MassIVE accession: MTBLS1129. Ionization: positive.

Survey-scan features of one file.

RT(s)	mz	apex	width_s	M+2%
409	380.246	1.5e4	3	-
409	458.347	1.5e4	4	-
409	357.230	7.6e3	3	-
409	346.257	6.9e3	3	21
409	605.553	6.7e3	5	-
409	364.270	6.7e3	4	-
409	247.241	6.0e3	3	-
409	441.320	5.8e3	5	-
409	255.945	5.7e3	3	-
409	486.375	4.9e3	3	-
409	398.215	4.3e3	4	-
409	283.261	4.3e3	3	-
409	442.353	4.8e3	5	-
410	419.276	2.0e4	5	-
410	430.386	1.1e4	3	-
410	239.962	4.5e3	2	-
410	245.631	1.3e4	4	-
410	375.249	1.3e4	6	-
411	516.357	4.3e3	3	-
411	474.295	1.5e4	3	-
411	447.216	5.6e3	4	-
412	115.963	8.6e3	115	-
412	665.465	5.7e3	13	-
412	499.228	8.3e3	3	-
412	371.264	5.3e3	2	-
413	260.638	2.4e4	4	-
413	520.273	1.3e4	4	-
413	477.226	9.2e3	4	-
413	399.773	4.0e3	3	-
413	330.246	6.5e3	4	-
414	454.387	1.2e4	3	-
414	608.325	6.3e3	4	-
415	312.363	1.1e4	3	-
415	399.769	5.5e3	9	-
415	255.945	5.6e3	4	-
415	400.381	5.0e3	3	-
416	761.585	7.5e3	31	-
416	450.289	4.9e3	16	-
417	371.264	6.3e3	50	-
417	255.942	5.9e3	3	-
417	261.130	5.0e3	3	-
417	478.327	1.0e4	4	-
418	309.203	6.2e3	3	-
418	427.303	4.7e3	4	-
418	225.911	1.1e4	31	-
418	234.040	5.5e3	18	-
418	282.635	4.7e3	3	-
418	297.241	4.0e3	5	-
419	125.084	7.6e3	21	-
419	548.295	4.2e3	4	-
419	508.337	4.7e3	4	-
419	321.239	4.0e3	4	-
420	285.241	4.7e3	4	-
420	441.187	8.6e3	4	-
420	425.426	4.8e3	2	-
420	780.549	1.4e4	4	-
420	808.583	1.4e4	3	-
421	101.949	1.2e4	2	-
421	338.344	1.1e4	2	-
421	151.034	7.6e3	17	-
421	100.111	4.3e3	1	-
421	269.643	2.5e4	4	-
421	566.277	2.0e4	4	8
421	448.288	1.1e4	3	-
421	583.265	7.2e3	4	-
421	588.257	6.6e3	4	-
421	302.615	6.1e3	4	-
421	832.578	5.3e3	5	-
421	605.246	4.4e3	5	-
421	867.537	4.3e3	4	-
421	504.535	1.7e4	3	-
421	483.945	1.2e4	3	-
421	261.650	1.1e4	3	-
421	464.536	1.1e4	3	-
421	290.140	8.1e3	4	-
421	520.773	7.6e3	3	-
421	512.283	7.2e3	3	-
421	529.253	6.0e3	3	-
421	760.932	5.7e3	3	-
421	271.980	5.2e3	3	-
421	620.193	4.3e3	4	63
421	705.586	4.3e3	18	-
422	963.637	1.9e4	3	14
422	518.255	1.5e4	5	-
422	985.612	8.3e3	3	-
422	421.268	7.6e3	4	-
422	493.810	6.6e3	3	-
422	459.216	4.6e3	5	-
422	273.163	1.2e4	5	-
422	500.244	9.8e3	4	-
422	370.364	4.1e3	6	-
422	273.670	7.8e3	3	-
422	781.949	4.1e3	3	-
423	646.279	1.9e4	4	17
423	546.777	1.8e4	3	-
423	282.673	1.5e4	3	-
423	514.332	1.1e4	3	-
423	184.072	8.3e3	4	-
423	531.308	6.7e3	3	-
423	294.189	6.6e3	4	-
423	526.023	1.6e4	3	-
423	282.669	1.4e4	3	-
423	468.441	9.7e3	3	-
423	530.377	8.6e3	4	-
423	541.289	7.5e3	3	-
423	592.345	7.0e3	4	-
423	552.326	4.6e3	3	-
423	291.645	4.1e3	3	-
423	614.336	6.5e3	4	-
423	626.305	6.1e3	4	-
423	303.191	5.0e3	4	-
423	311.162	4.9e3	4	-
423	283.657	4.1e3	3	-
424	625.312	1.0e4	4	-
424	294.184	6.1e3	4	-
424	554.332	4.9e3	3	-
424	552.334	4.7e3	3	-
424	535.357	4.7e3	3	-
424	290.669	2.2e4	4	-
424	323.637	1.1e4	4	-
424	332.628	5.4e3	5	-
424	735.420	4.9e3	2	-
424	315.650	4.6e3	5	-
425	472.361	4.6e3	16	-
426	724.531	4.7e3	5	-
426	280.263	6.8e3	4	-
427	143.995	7.0e3	3	-
427	184.001	5.6e3	6	-
427	478.327	4.4e3	8	-
427	399.768	4.8e3	30	-
427	385.293	4.1e3	4	-
428	530.320	1.1e4	3	-
428	367.321	5.6e3	4	-
428	297.238	5.3e3	5	-
428	441.298	4.6e3	4	-
428	311.255	1.2e4	4	-
428	184.110	9.9e3	4	-
428	329.267	8.7e3	3	-
428	603.533	6.8e3	41	-
428	489.358	6.0e3	10	-
428	261.127	5.8e3	5	-
428	351.250	5.4e3	4	-
429	413.219	1.0e4	2	16
429	237.219	9.4e3	4	-
429	572.368	6.5e3	7	-
429	234.040	5.7e3	9	-
429	294.672	5.5e3	3	-
429	450.304	5.8e3	4	-
429	706.520	4.4e3	3	-
430	507.271	1.6e4	3	-
431	625.391	7.2e3	7	-
431	413.267	7.1e3	2	-
431	523.243	4.7e3	3	-
432	341.178	5.2e3	3	-
432	303.231	1.7e4	3	-
432	388.392	9.8e3	3	-
433	546.352	1.0e4	4	-
433	484.248	1.4e4	4	-
433	808.581	2.5e4	5	-
433	253.141	2.5e4	5	-
433	522.247	2.4e4	4	42
433	832.578	1.0e4	5	-
433	534.301	9.5e3	5	-
433	502.261	8.7e3	4	-
433	477.310	8.2e3	3	-
433	261.643	7.9e3	5	-
433	756.553	6.7e3	4	-
433	463.256	5.5e3	4	-
433	271.613	4.7e3	3	-
433	604.205	4.6e3	6	-
433	835.659	4.4e3	5	-
433	445.267	2.5e4	4	-
433	312.324	1.8e4	4	-
433	448.317	1.7e4	4	-
433	488.538	1.5e4	3	-
433	467.938	1.4e4	3	-
433	550.283	1.4e4	4	-
433	969.595	1.3e4	3	17
433	392.291	1.1e4	4	-
433	867.541	8.4e3	4	-
433	931.646	7.9e3	3	17
433	705.586	7.0e3	18	-
433	572.262	6.2e3	3	-
433	244.654	5.6e3	3	-
433	478.320	5.4e3	4	-
433	953.620	4.3e3	3	29
434	456.403	1.1e4	2	-
434	567.273	8.0e3	5	-
434	506.293	4.5e3	4	-
434	423.286	4.3e3	4	-
434	283.137	7.4e3	5	-
434	565.264	5.5e3	7	-
434	828.542	5.5e3	4	-
434	807.567	5.1e3	6	-
434	834.598	4.0e3	6	-
434	530.356	1.2e4	3	-
434	804.549	7.0e3	5	-
434	421.268	4.2e3	7	-
435	444.440	5.2e3	7	-
435	798.536	4.3e3	5	-
435	401.265	5.8e3	3	-
435	379.283	5.4e3	3	-
435	511.398	5.2e3	4	-
436	282.635	1.9e4	6	-
436	215.089	4.6e3	3	-
436	564.261	1.8e4	6	-
436	485.112	1.7e4	3	25
437	197.172	1.6e4	304	-
437	354.293	6.6e3	6	-
437	614.485	4.2e3	5	-
437	234.040	6.7e3	3	-
437	603.539	6.5e3	2	-
437	335.151	5.3e3	4	-
437	261.130	5.2e3	6	-
437	582.232	4.9e3	12	-
438	509.303	7.4e3	13	-
438	570.276	6.2e3	10	-
438	340.392	2.3e4	3	-
438	751.412	8.3e3	3	-
438	609.370	7.3e3	3	-
438	382.439	5.6e3	3	-
438	478.329	4.8e3	10	-
439	570.457	5.0e3	6	-
439	182.960	4.5e3	52	-
439	493.328	1.9e4	3	-
439	514.327	1.0e4	3	-
439	197.119	2.0e4	2	-
439	526.428	6.0e3	6	-
439	264.241	4.5e3	2	-
440	263.234	2.4e4	3	-
440	337.273	2.3e4	3	-
440	384.382	1.7e4	3	6
440	355.283	1.4e4	4	-
440	439.235	1.4e4	3	-
440	245.224	1.2e4	3	-
440	133.062	4.9e3	96	-
440	319.190	4.4e3	3	-
441	427.299	5.2e3	7	-
441	482.404	5.0e3	5	-
441	407.272	4.5e3	3	-
441	443.331	4.4e3	7	-
442	450.297	5.3e3	5	-
442	538.342	4.3e3	18	-
443	400.309	4.2e3	3	-
443	311.254	4.1e3	6	-
443	705.579	7.5e3	5	-
444	184.984	9.4e3	31	-
444	478.324	4.2e3	7	-
444	751.390	6.8e3	3	-
444	737.423	4.1e3	2	-
444	552.329	6.4e3	12	-
444	428.334	6.2e3	33	-
444	496.339	5.0e3	4	-
444	100.510	4.9e3	62	-
445	229.139	6.3e3	61	-
445	369.351	4.7e3	11	-
446	182.961	4.2e3	47	-
446	427.307	5.8e3	5	-
446	383.277	4.4e3	5	-
446	471.332	4.0e3	19	-
447	752.526	4.9e3	22	-
447	338.338	4.1e3	7	-
447	396.454	1.4e4	3	-
447	293.224	8.0e3	3	-
447	788.620	7.4e3	3	-
447	518.358	6.6e3	4	-
447	756.553	5.8e3	5	-
447	807.572	5.3e3	7	-
448	351.217	1.5e4	3	-
448	435.181	8.0e3	4	-
448	383.164	6.9e3	2	-
448	453.157	5.4e3	6	27
448	744.593	4.1e3	3	-
448	756.544	5.5e3	5	-
448	305.247	5.3e3	4	-
448	538.348	4.3e3	4	-
449	480.344	9.9e3	4	-
449	679.418	1.0e4	3	-
449	695.392	4.9e3	3	-
450	149.081	5.6e3	32	-
450	256.263	1.6e4	4	-
450	472.361	5.5e3	21	-
450	332.332	1.6e4	1	-
450	338.344	1.3e4	2	-
450	241.883	9.1e3	3	-
450	310.310	7.4e3	6	-
451	309.239	1.0e4	3	-
451	142.982	5.2e3	9	-
452	378.296	7.0e3	8	-
452	352.178	1.2e4	3	38
452	219.210	1.1e4	3	-
452	357.137	4.8e3	21	-
452	311.152	1.1e4	3	46
452	318.225	4.5e3	2	-
452	334.205	4.4e3	2	-
453	735.671	1.5e4	2	-
453	510.450	6.8e3	3	-
453	796.549	6.7e3	2	-
453	742.780	5.4e3	1	-
453	753.366	4.5e3	2	-
453	455.180	1.2e4	2	-
453	368.198	1.2e4	3	-
453	377.185	8.9e3	3	-
453	721.190	8.9e3	2	-
453	159.075	8.7e3	3	-
453	714.737	6.6e3	2	-
453	325.138	4.5e3	3	-
453	753.357	4.2e3	3	-
453	473.416	4.1e3	1	-
453	529.252	4.1e3	2	-
454	804.399	5.9e3	3	-
454	633.517	5.7e3	4	-
454	629.546	4.3e3	16	-
455	327.216	2.4e4	3	16
455	669.416	1.8e4	5	-
455	410.472	1.6e4	2	-
455	259.166	1.4e4	3	-
455	605.549	1.1e4	41	-
455	717.680	7.3e3	2	-
455	794.592	5.8e3	4	-
455	131.085	4.9e3	3	-
455	171.116	4.2e3	2	-
455	91.053	4.0e3	3	-
455	733.381	2.4e4	3	-
455	118.064	2.4e4	45	-
455	235.169	2.3e4	3	-
455	687.387	1.3e4	3	46
455	627.534	1.3e4	41	-
455	207.136	1.2e4	3	-
455	788.621	1.2e4	47	-
455	675.433	9.3e3	3	-
455	411.181	9.2e3	5	-
455	766.569	8.8e3	3	-
455	850.560	7.3e3	3	-
455	754.536	7.2e3	4	-
455	128.061	6.7e3	3	-
455	577.519	6.4e3	29	-
455	245.224	6.0e3	3	-
455	203.178	6.0e3	3	-
455	115.053	5.4e3	3	-
455	249.188	5.3e3	3	-
455	223.167	5.2e3	3	-
455	813.684	5.1e3	15	-
455	177.162	5.1e3	3	-
455	135.115	4.8e3	4	-
455	191.178	4.2e3	3	-
455	121.100	4.2e3	3	-
455	828.550	2.1e4	3	-
455	359.166	1.9e4	4	-
455	603.533	1.1e4	41	-
455	778.534	8.1e3	3	-
455	417.197	7.6e3	3	-
455	245.227	6.0e3	3	-
455	744.594	5.9e3	2	-
455	437.193	5.5e3	5	-
455	223.170	4.8e3	3	-
455	666.471	4.7e3	6	-
455	485.187	4.7e3	3	-
455	816.586	4.6e3	4	-
455	209.152	4.5e3	3	-
455	854.569	4.5e3	3	-
455	732.553	4.1e3	14	-
455	848.540	4.1e3	3	-
456	480.347	1.0e4	4	-
456	734.568	8.2e3	54	-
456	261.130	7.1e3	19	-
456	850.550	6.4e3	3	-
456	670.421	6.0e3	5	-
456	802.519	5.4e3	4	-
456	812.609	6.1e3	9	-
456	218.151	4.2e3	13	-
457	261.127	7.2e3	3	-
457	425.288	1.6e4	3	-
458	383.277	5.0e3	9	-
458	428.335	6.6e3	5	-
458	472.358	5.8e3	3	-
459	369.208	7.1e3	3	-
459	546.489	5.1e3	4	-
459	313.255	4.4e3	2	-
459	445.338	4.1e3	3	-
459	387.182	1.1e4	4	-
459	280.095	5.0e3	28	-
460	762.589	6.9e3	34	-
460	375.226	1.2e4	3	-
460	343.787	4.7e3	36	-
461	319.193	2.1e4	3	-
461	335.165	1.5e4	4	-
461	802.519	7.0e3	3	-
461	344.241	6.3e3	4	-
461	794.586	6.1e3	3	-
461	728.570	5.5e3	4	-
461	175.147	5.3e3	3	-
461	161.131	4.3e3	4	-
461	376.317	4.2e3	3	-
461	341.164	4.2e3	4	-
461	281.247	2.4e4	3	-
461	778.536	1.5e4	3	-
461	833.584	1.3e4	4	-
461	752.526	1.2e4	10	-
461	766.569	1.2e4	3	-
